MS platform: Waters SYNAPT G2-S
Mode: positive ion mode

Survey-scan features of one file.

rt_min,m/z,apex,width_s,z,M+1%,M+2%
22.18,550.405,3.3e2,11,-,-,-
22.18,939.671,2.5e2,4,-,-,-
22.18,439.349,2.4e2,2,-,-,-
22.18,377.319,2.4e2,8,-,-,-
22.19,163.037,4.1e2,7,-,-,-
22.22,325.209,4.3e2,6,-,-,-
22.22,111.043,4.0e2,8,-,-,-
22.22,261.143,3.7e2,4,-,-,-
22.22,600.461,3.0e2,5,-,-,-
22.22,622.325,2.3e2,6,-,-,-
22.22,799.534,2.3e2,4,-,-,-
22.22,455.330,2.3e2,4,-,-,-
22.24,531.402,2.7e2,9,-,-,-
22.24,402.354,2.3e2,7,-,-,-
22.24,819.498,4.6e2,4,1,37,-
22.24,578.644,2.1e2,5,-,-,-
22.24,798.579,2.1e2,3,-,-,-
22.25,763.596,4.2e2,5,-,-,-
22.25,722.545,3.5e2,5,-,-,-
22.25,668.486,2.9e2,3,-,-,-
22.25,819.505,2.8e2,7,1,60,-
22.25,430.381,2.5e2,10,-,-,-
22.25,101.059,2.2e2,7,-,-,-
22.25,113.132,4.2e2,7,-,-,-
22.26,397.288,3.6e2,3,-,-,-
22.26,577.940,2.3e2,2,-,-,-
22.26,327.075,4.1e2,2,-,-,-
22.26,538.356,3.3e2,2,-,-,-
22.26,787.561,2.7e2,7,-,-,-
22.26,747.531,2.5e2,2,-,-,-
22.28,578.302,2.8e2,5,-,-,-
22.28,911.643,3.2e2,6,-,-,-
22.28,280.158,3.0e2,1,-,-,-
22.28,556.435,2.9e2,5,-,-,-
22.28,365.240,2.1e2,5,-,-,-
22.28,327.285,4.3e2,3,-,-,-
22.28,939.672,2.2e2,2,-,-,-
22.29,804.540,4.0e2,2,-,-,-
22.29,488.387,3.3e2,10,-,-,-
22.29,304.296,2.7e2,2,-,-,-
